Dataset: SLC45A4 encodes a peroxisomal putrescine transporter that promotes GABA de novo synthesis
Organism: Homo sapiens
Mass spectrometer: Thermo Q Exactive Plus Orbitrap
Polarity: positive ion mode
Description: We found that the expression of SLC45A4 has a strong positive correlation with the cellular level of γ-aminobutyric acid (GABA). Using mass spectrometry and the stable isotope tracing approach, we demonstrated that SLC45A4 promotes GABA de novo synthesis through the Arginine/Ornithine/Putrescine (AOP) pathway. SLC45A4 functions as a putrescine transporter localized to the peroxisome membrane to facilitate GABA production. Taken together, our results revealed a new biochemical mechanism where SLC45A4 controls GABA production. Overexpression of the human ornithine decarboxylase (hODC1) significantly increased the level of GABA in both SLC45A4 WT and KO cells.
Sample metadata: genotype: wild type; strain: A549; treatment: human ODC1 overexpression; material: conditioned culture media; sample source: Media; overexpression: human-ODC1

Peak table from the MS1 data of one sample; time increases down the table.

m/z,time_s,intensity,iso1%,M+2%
543.941,369,1.6e5,-,-
727.935,369,1.5e5,-,-
830.950,369,2.2e5,-,-
541.951,369,2.1e5,-,-
787.958,369,1.9e5,-,-
350.793,369,1.8e5,-,-
809.439,369,1.7e5,-,-
326.957,369,1.7e5,-,-
750.896,369,1.5e5,-,-
105.014,369,1.2e5,-,-
532.464,369,8.1e4,-,-
590.994,369,2.2e5,-,-
674.946,369,2.1e5,-,-
436.012,369,1.8e5,-,-
748.003,369,1.7e5,-,-
778.471,369,1.7e5,-,-
953.952,369,1.6e5,-,-
520.968,369,1.6e5,-,-
252.980,369,1.5e5,-,-
528.479,369,1.5e5,-,-
498.972,369,1.4e5,-,-
984.921,369,1.2e5,-,-
493.013,369,1.2e5,-,-
271.981,370,2.1e5,-,-
679.515,370,2.0e5,-,-
465.207,370,1.9e5,-,-
502.940,370,1.8e5,-,-
129.052,370,1.7e5,-,-
518.990,370,1.7e5,-,-
684.487,370,1.7e5,-,-
900.974,370,1.7e5,-,-
206.027,370,1.5e5,-,-
795.009,370,1.2e5,-,-
814.499,370,2.1e5,-,-
561.484,370,2.0e5,-,-
768.438,370,2.0e5,-,-
754.009,370,1.9e5,-,-
761.517,370,1.8e5,-,-
411.010,370,1.7e5,-,-
308.990,370,1.4e5,-,-
807.491,370,1.4e5,-,-
932.443,370,1.3e5,-,-
573.464,370,1.2e5,-,-
385.277,370,1.1e5,-,-
82.027,370,2.2e5,-,-
943.923,370,2.1e5,-,-
597.512,370,1.6e5,-,-
937.001,370,1.4e5,-,-
301.141,370,1.3e5,-,-
961.464,370,1.2e5,-,-
437.235,370,1.2e5,-,-
420.993,370,1.2e5,-,-
600.017,370,1.0e5,-,-
766.489,370,9.9e4,-,-
682.972,370,9.9e4,-,-
924.935,371,2.1e5,-,-
859.972,371,2.0e5,-,-
592.939,371,2.0e5,-,-
580.993,371,1.4e5,-,-
802.017,371,2.2e5,-,-
896.001,371,2.2e5,-,-
686.436,371,2.1e5,-,-
520.482,371,2.1e5,-,-
580.973,371,2.0e5,-,-
691.997,371,2.0e5,-,-
638.513,371,1.9e5,-,-
845.023,371,1.9e5,-,-
404.973,371,1.6e5,-,-
850.441,371,1.5e5,-,-
696.467,371,1.4e5,-,-
351.211,371,2.1e5,-,-
737.469,371,1.8e5,-,-
832.898,371,1.8e5,-,-
633.942,371,1.8e5,-,-
720.516,371,1.7e5,-,-
908.483,371,1.7e5,-,-
556.009,371,1.7e5,-,-
322.970,371,1.6e5,-,-
123.003,371,1.5e5,-,-
532.463,371,1.4e5,-,-
554.999,371,1.4e5,-,-
433.291,371,1.4e5,-,-
408.960,371,1.4e5,-,-
284.993,371,1.2e5,-,-
498.990,371,2.2e5,-,-
871.952,371,2.0e5,-,-
745.613,371,1.2e5,-,-
229.068,371,1.1e5,-,-
952.941,372,2.2e5,-,-
586.890,372,1.2e5,-,-
189.970,372,2.1e5,-,-
458.970,372,2.0e5,-,-
584.943,372,1.6e5,-,-
604.922,372,1.5e5,-,-
173.983,372,1.8e5,-,-
543.998,372,1.6e5,-,-
668.893,372,1.5e5,-,-
350.789,372,1.3e5,-,-
148.023,372,1.3e5,-,-
719.927,372,9.9e4,-,-
